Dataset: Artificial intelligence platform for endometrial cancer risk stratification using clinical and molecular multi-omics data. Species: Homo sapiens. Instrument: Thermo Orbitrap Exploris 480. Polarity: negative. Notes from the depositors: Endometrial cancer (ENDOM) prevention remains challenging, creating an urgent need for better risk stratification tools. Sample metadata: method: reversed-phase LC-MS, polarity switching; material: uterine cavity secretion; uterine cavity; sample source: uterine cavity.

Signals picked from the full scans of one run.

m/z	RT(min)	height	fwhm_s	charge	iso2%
488.359	9.60	8.3e5	3	-	-
407.353	9.60	6.7e5	3	-	-
816.576	9.60	6.6e5	8	-	-
98.939	9.61	5.5e6	5	-	-
437.364	9.61	1.6e6	7	1	-
516.310	9.61	9.9e5	7	-	-
140.010	9.61	7.4e5	93	-	-
903.570	9.61	5.5e5	4	-	-
694.406	9.61	5.1e5	3	-	-
901.555	9.61	5.1e5	4	-	-
521.421	9.62	4.6e6	13	1	-
409.369	9.62	3.8e6	3	1	-
126.905	9.62	2.9e6	4	-	-
393.242	9.62	1.3e6	5	-	-
393.374	9.62	1.1e6	5	-	-
479.283	9.62	8.7e5	4	-	-
130.929	9.62	7.3e5	26	-	-
141.017	9.62	7.0e5	17	-	-
630.156	9.62	5.2e5	14	-	-
296.259	9.63	3.9e6	3	-	-
620.343	9.63	3.4e6	4	1	-
829.571	9.63	1.7e6	8	1	-
255.088	9.63	1.0e6	10	-	-
563.431	9.63	9.1e5	8	-	-
363.267	9.63	7.4e5	9	-	-
345.255	9.63	5.1e5	4	-	-
766.539	9.64	4.8e6	5	1	16
518.362	9.64	4.0e6	3	1	-
369.301	9.64	2.6e6	5	1	-
481.314	9.64	6.4e5	6	-	-
492.346	9.66	4.0e6	3	1	-
322.658	9.66	1.6e6	3	-	-
383.353	9.66	1.3e6	3	-	-
646.322	9.66	1.1e6	5	-	-
220.935	9.66	5.3e5	30	-	-
699.245	9.67	1.6e6	4	1	-
404.247	9.67	8.2e5	5	-	-
405.373	9.67	7.7e5	15	-	-
100.929	9.67	7.5e5	16	-	-
598.336	9.67	7.4e5	5	-	-
543.321	9.67	5.9e5	4	-	-
365.237	9.68	4.9e6	4	1	12
375.231	9.68	4.9e6	5	1	-
356.263	9.68	4.6e6	6	1	-
117.929	9.68	2.8e6	9	-	-
774.544	9.68	2.5e6	6	-	-
544.378	9.68	1.6e6	3	1	-
547.436	9.68	1.6e6	19	-	-
515.411	9.68	1.2e6	4	-	-
461.288	9.68	7.4e5	9	-	-
736.528	9.68	5.2e5	6	-	-
385.311	9.69	2.4e6	3	-	-
397.332	9.69	2.2e6	3	-	-
625.335	9.69	1.4e6	4	-	-
569.335	9.69	8.1e5	3	-	-
335.226	9.69	6.8e5	3	-	-
542.325	9.69	6.3e5	4	-	-
776.553	9.69	5.3e5	5	-	-
495.406	9.70	4.8e6	7	1	-
397.369	9.70	3.2e6	3	1	-
433.273	9.70	2.4e6	6	1	-
401.246	9.70	1.9e6	4	1	-
467.214	9.70	1.8e6	5	-	-
266.018	9.70	1.7e6	20	2	-
658.489	9.70	1.3e6	8	1	-
225.070	9.70	1.1e6	13	-	-
563.310	9.70	1.0e6	3	-	-
413.284	9.70	7.7e5	3	-	-
803.556	9.70	7.6e5	11	-	-
725.388	9.70	6.0e5	3	-	-
546.281	9.70	5.1e5	4	-	-
519.320	9.71	5.8e6	4	1	-
238.077	9.71	4.8e6	17	2	-
503.411	9.71	3.6e6	19	-	-
230.062	9.71	2.7e6	17	2	-
517.390	9.71	2.3e6	3	-	-
416.284	9.71	1.6e6	3	-	-
492.310	9.71	1.2e6	4	1	-
100.938	9.71	8.5e5	10	-	-
624.224	9.71	8.4e5	4	-	-
423.327	9.71	7.0e5	5	-	-
527.410	9.71	5.9e5	9	-	-
239.085	9.72	2.5e6	6	-	-
775.548	9.72	1.2e6	7	-	-
885.551	9.72	9.7e5	15	-	-
538.315	9.72	9.0e5	5	-	-
556.316	9.72	7.0e5	3	-	-
377.246	9.73	2.1e6	4	1	-
393.312	9.73	1.4e6	4	-	-
726.542	9.73	7.7e5	5	1	-
336.237	9.73	7.5e5	5	-	-
439.379	9.73	6.9e5	9	-	-
349.322	9.73	5.7e5	3	-	-
435.288	9.74	4.1e6	4	1	-
409.310	9.74	3.7e6	3	1	-
449.257	9.74	3.4e6	4	1	-
504.414	9.74	1.5e6	17	-	-
506.289	9.74	1.5e6	4	-	-
403.262	9.74	1.4e6	5	-	-
868.606	9.74	1.0e6	5	1	-
794.570	9.74	7.7e5	5	1	-
497.315	9.74	7.1e5	3	-	-
380.226	9.74	7.0e5	3	-	-
389.309	9.74	6.2e5	13	-	-
844.562	9.74	5.5e5	5	-	-
407.246	9.75	3.7e6	3	-	-
102.932	9.75	3.7e6	45	-	-
451.380	9.75	2.4e6	12	1	-
112.986	9.75	2.3e6	19	-	-
550.315	9.75	1.9e6	7	1	-
383.316	9.75	1.2e6	3	-	-
461.301	9.75	8.9e5	12	-	-
423.384	9.75	7.8e5	3	-	-
871.581	9.77	3.5e6	7	1	15
608.229	9.77	2.3e6	4	1	-
534.320	9.77	1.4e6	7	-	-
201.880	9.77	6.0e5	15	-	-
389.270	9.77	5.6e5	10	-	-
204.879	9.77	5.3e5	9	-	-
363.185	9.78	2.3e6	4	-	-
223.028	9.78	1.8e6	4	-	-
207.878	9.78	9.3e5	13	-	-
719.486	9.78	8.0e5	11	-	-
165.041	9.78	7.9e5	3	-	-
537.330	9.78	6.7e5	3	-	-
522.320	9.79	3.7e6	4	1	-
700.528	9.79	1.2e6	5	-	-
365.267	9.79	1.1e6	7	-	-
1092.856	9.79	6.3e5	5	-	-
236.105	9.79	5.8e5	7	-	-
249.078	9.79	5.3e5	9	-	-
322.223	9.79	5.2e5	5	-	-
98.939	9.80	5.8e6	11	-	-
567.536	9.80	4.8e6	3	1	-
383.189	9.80	4.6e6	3	1	-
577.484	9.80	3.5e6	23	1	-
70.817	9.80	2.8e6	4	-	-
473.309	9.80	2.6e6	10	1	-
267.144	9.80	2.1e6	69	-	-
421.278	9.80	1.9e6	10	1	33
141.003	9.80	1.7e6	7	-	-
589.517	9.80	1.6e6	3	-	-
323.259	9.80	1.5e6	3	-	-
604.348	9.80	1.2e6	5	-	-
180.034	9.80	1.1e6	51	-	-
311.259	9.80	8.6e5	4	-	-
463.379	9.80	7.1e5	13	-	-
524.440	9.80	6.9e5	5	-	-
487.325	9.80	6.5e5	5	-	-
780.517	9.80	6.2e5	20	-	-
621.509	9.80	6.1e5	7	-	-
198.857	9.80	5.6e5	11	-	-
192.854	9.80	5.6e5	14	-	-
71.068	9.80	5.4e5	3	-	-
549.452	9.81	2.7e6	16	1	-
745.502	9.81	2.6e6	9	1	21
146.966	9.81	1.9e6	13	-	-
398.273	9.81	1.3e6	4	-	-
368.242	9.81	1.3e6	4	-	-
523.437	9.81	1.2e6	20	-	-
461.144	9.81	1.2e6	3	-	-
551.467	9.81	9.6e5	9	-	-
190.856	9.81	9.0e5	5	-	-
429.154	9.81	8.2e5	3	-	-
193.855	9.81	7.3e5	7	-	-
265.254	9.81	6.8e5	5	-	-
869.555	9.81	5.9e5	10	-	-
123.012	9.81	5.3e5	42	-	-
174.861	9.81	5.3e5	7	-	-
771.517	9.82	3.5e6	7	1	-
555.441	9.82	3.0e6	11	1	-
437.342	9.82	2.4e6	3	-	-
236.096	9.82	2.3e6	93	-	-
477.395	9.82	2.0e6	14	-	-
909.549	9.82	1.9e6	7	1	31
196.854	9.82	1.0e6	6	-	-
471.347	9.82	8.3e5	3	-	-
70.816	9.82	7.3e5	5	-	-
180.860	9.82	7.2e5	8	-	-
267.153	9.82	7.0e5	18	-	-
638.463	9.82	6.9e5	15	-	-
212.849	9.82	5.7e5	9	-	-
768.553	9.82	5.3e5	5	-	-
335.295	9.83	5.7e6	3	1	-
419.257	9.84	5.2e6	4	1	-
742.538	9.84	3.1e6	11	1	-
503.325	9.84	2.3e6	4	1	-
750.544	9.84	2.3e6	5	1	19
327.290	9.84	1.4e6	3	-	-
551.208	9.84	1.1e6	5	-	-
355.286	9.84	1.1e6	4	-	-
477.299	9.84	7.9e5	3	-	-
421.309	9.84	6.8e5	8	-	-
536.372	9.84	6.4e5	3	-	-
177.908	9.84	5.2e5	17	-	-
150.889	9.84	5.2e5	7	-	-
411.384	9.85	4.3e6	3	1	-
490.295	9.85	2.8e6	4	1	-
379.322	9.85	1.4e6	3	-	-
527.225	9.85	6.6e5	3	-	-
433.369	9.85	6.3e5	3	-	-
481.297	9.85	6.0e5	8	-	-
529.426	9.86	2.7e6	11	1	-
393.312	9.86	1.9e6	3	1	-
716.524	9.86	1.8e6	5	1	-
585.340	9.86	7.4e5	3	-	-
325.311	9.86	6.7e5	6	-	-
295.264	9.86	5.6e5	3	-	-
804.568	9.86	5.1e5	11	-	-
239.587	9.86	5.1e5	14	-	-
831.586	9.88	3.2e6	6	1	18
361.311	9.88	2.0e6	4	1	-
423.384	9.88	7.7e5	3	-	-
478.398	9.88	6.8e5	7	-	-
828.611	9.88	6.1e5	5	-	-
577.374	9.89	1.9e6	3	1	-
389.309	9.89	5.3e5	7	-	-
311.295	9.90	3.8e6	3	1	-
805.570	9.90	1.7e6	11	1	-
548.440	9.90	5.8e5	7	-	-
387.327	9.91	3.2e6	3	1	-
200.859	9.91	1.7e6	15	-	-
463.287	9.91	1.5e6	5	-	-
162.914	9.91	9.0e5	15	-	-
545.289	9.91	7.7e5	5	-	-
194.854	9.91	5.8e5	4	-	-
96.960	9.92	3.6e6	17	-	-
113.926	9.92	3.0e6	4	-	-
136.892	9.92	2.6e6	4	-	-
433.274	9.92	1.4e6	4	-	-
579.499	9.92	1.3e6	18	1	-
117.936	9.92	7.8e5	67	-	-
518.324	9.92	6.6e5	7	-	-
205.878	9.92	5.4e5	18	-	-
440.277	9.92	5.2e5	6	-	-
437.363	9.93	2.1e6	5	1	-
748.568	9.93	1.5e6	4	1	-
592.234	9.93	7.7e5	4	-	-
406.255	9.93	7.6e5	4	-	-
784.512	9.93	6.5e5	11	-	-
313.164	9.93	6.1e5	22	-	-
501.340	9.93	5.6e5	5	-	-
116.921	9.94	5.8e6	3	-	-
477.208	9.94	4.9e6	6	1	6
160.974	9.94	2.1e6	98	-	-
506.324	9.94	2.1e6	4	1	-
773.533	9.94	1.4e6	14	-	-
241.217	9.94	9.6e5	40	-	-
449.309	9.94	8.5e5	11	1	-
94.322	9.94	8.1e5	5	-	-
755.573	9.94	7.4e5	4	-	-
915.551	9.94	6.9e5	3	1	38
544.340	9.94	6.1e5	5	-	-
1162.875	9.94	5.4e5	5	1	-
156.981	9.95	3.2e6	97	-	-
519.405	9.95	2.1e6	3	1	-
561.379	9.95	1.7e6	4	1	-
493.389	9.95	1.2e6	3	-	-
100.938	9.95	8.9e5	14	-	-
810.506	9.95	8.6e5	3	1	-
113.926	9.96	2.8e6	4	-	-
1136.860	9.96	1.1e6	5	1	-
397.332	9.96	1.1e6	5	1	-
100.937	9.96	8.4e5	9	-	-
323.295	9.96	6.9e5	5	-	-
225.059	9.96	5.4e5	15	-	-
605.406	9.97	4.6e6	3	1	10
325.275	9.97	7.5e5	7	-	-
102.932	9.99	2.6e6	3	-	-
818.591	9.99	2.1e6	11	1	-
873.596	9.99	9.2e5	10	1	-
345.316	9.99	7.7e5	7	-	-
248.080	10.00	3.0e6	13	-	-
744.554	10.00	1.9e6	7	1	17
795.549	10.00	9.7e5	13	1	-
794.544	10.00	9.5e5	8	-	-
505.426	10.00	7.9e5	11	-	-
223.028	10.00	7.3e5	5	-	-
774.537	10.00	5.8e5	14	-	-
776.560	10.01	1.7e6	5	1	24
546.393	10.01	1.3e6	4	1	-
403.262	10.02	2.2e6	5	1	-
444.315	10.02	1.3e6	4	-	-
734.509	10.02	1.0e6	4	1	-
607.385	10.02	8.7e5	4	-	-
569.478	10.02	6.9e5	9	-	-
339.327	10.02	6.7e5	8	-	-
425.400	10.02	5.1e5	5	-	-
418.299	10.03	1.5e6	4	1	-
381.373	10.03	1.4e6	5	1	-
470.331	10.03	6.4e5	3	-	-
760.492	10.03	6.1e5	5	1	-
515.356	10.03	5.2e5	7	1	-
620.453	10.04	1.4e6	7	1	-
593.478	10.05	2.9e6	7	-	-
626.547	10.05	2.4e6	5	1	10
567.463	10.05	2.2e6	3	1	-
865.535	10.05	9.1e5	8	1	-
839.481	10.05	8.9e5	3	1	-
135.895	10.05	8.0e5	7	-	-
445.369	10.06	3.1e6	3	1	-
786.507	10.06	2.9e6	4	1	19
891.550	10.06	2.7e6	6	1	-
227.202	10.06	1.5e6	54	1	-
911.565	10.06	8.4e5	11	1	24
820.559	10.06	7.9e5	13	-	-
578.346	10.06	6.8e5	6	1	-
844.606	10.07	1.8e6	12	1	-
770.570	10.07	1.2e6	11	1	-
481.298	10.07	6.3e5	3	-	-
491.320	10.08	1.0e6	3	-	-
552.330	10.08	6.4e5	4	-	-
98.939	10.10	5.2e6	7	-	-
729.505	10.12	7.0e5	10	1	-
96.168	10.13	7.8e5	5	-	-
834.528	10.14	4.2e6	9	-	-
98.395	10.14	1.5e6	7	-	-
531.442	10.14	1.2e6	16	1	-
815.482	10.14	1.2e6	5	1	-
505.335	10.15	2.0e6	5	1	-
98.507	10.15	7.7e5	7	-	-
381.337	10.16	3.5e6	5	1	-
495.315	10.16	3.2e6	5	1	-
381.373	10.16	1.3e6	6	-	-
116.921	10.17	5.4e6	11	-	-
529.462	10.17	6.6e5	5	1	-
841.538	10.18	2.3e6	3	1	-
389.342	10.18	1.6e6	5	1	-
439.379	10.18	9.1e5	4	1	-
815.522	10.20	1.7e6	7	1	-
100.939	10.20	5.4e5	3	-	-
221.085	10.20	5.2e5	4	-	-
762.507	10.21	4.8e6	5	1	-
355.322	10.21	9.1e5	4	1	-
812.544	10.21	5.3e5	5	-	-
445.369	10.22	6.0e5	4	-	-
98.939	10.23	4.7e6	5	-	-
864.575	10.23	3.2e6	6	1	16
840.530	10.23	1.4e6	5	-	-
791.541	10.23	1.2e6	6	1	-
529.426	10.23	1.2e6	4	1	-
770.512	10.23	1.2e6	4	1	17
93.501	10.23	5.1e5	5	-	-
559.473	10.24	4.4e6	19	1	-
791.486	10.25	1.8e6	7	1	-
736.491	10.25	1.3e6	4	1	-
116.921	10.26	4.9e6	4	-	-
595.494	10.26	8.5e5	5	-	-
479.321	10.27	1.2e6	5	1	-
569.478	10.27	8.3e5	4	1	-
429.374	10.27	6.9e5	4	1	-
835.533	10.28	2.4e6	17	1	20
752.559	10.28	1.3e6	5	1	10
765.527	10.28	7.0e5	7	-	-
814.513	10.28	6.4e5	6	-	-
838.560	10.29	1.8e6	6	1	-
533.457	10.29	6.0e5	18	-	-
116.921	10.31	5.3e6	5	-	-
700.528	10.31	4.3e6	5	1	13
472.347	10.31	2.5e6	5	1	-
712.492	10.31	5.4e5	5	1	-
98.939	10.32	5.0e6	13	-	-
96.960	10.32	3.0e6	15	-	-
102.932	10.32	2.9e6	11	-	-
738.508	10.32	2.7e6	3	1	-
425.364	10.32	1.1e6	7	1	-
113.926	10.33	2.5e6	11	-	-
90.835	10.33	1.0e6	6	-	-
351.327	10.33	8.9e5	3	1	-
919.584	10.33	6.4e5	4	1	-
505.239	10.34	1.6e6	5	1	-
767.486	10.34	1.1e6	11	1	-
661.439	10.34	6.1e5	7	1	-
791.518	10.35	1.9e6	5	1	-
446.331	10.35	1.6e6	5	1	-
84.724	10.35	5.6e5	4	-	-
116.921	10.36	5.2e6	5	-	-
726.544	10.36	1.4e6	11	1	-
814.560	10.36	1.1e6	14	1	-
377.342	10.36	5.5e5	4	-	-
598.516	10.37	3.6e6	5	1	7
325.311	10.37	2.4e6	4	1	-
893.565	10.37	1.8e6	15	1	-
845.560	10.37	8.2e5	5	-	-
463.325	10.37	7.5e5	28	1	-
890.589	10.37	5.6e5	10	1	-
746.513	10.38	2.1e6	5	-	-
854.497	10.39	3.2e6	6	1	19
869.534	10.40	4.4e6	5	1	19
843.515	10.42	5.1e6	10	1	-
491.340	10.42	4.2e6	3	1	41
790.540	10.42	3.5e6	9	1	-
554.337	10.42	2.8e6	3	1	17
113.926	10.42	2.4e6	5	-	-
433.263	10.42	2.0e6	3	1	-
840.530	10.42	1.8e6	9	-	-
527.318	10.42	1.1e6	3	1	40
96.396	10.42	7.0e5	8	-	-
964.536	10.43	6.6e5	9	1	-
88.168	10.43	6.1e5	6	-	-
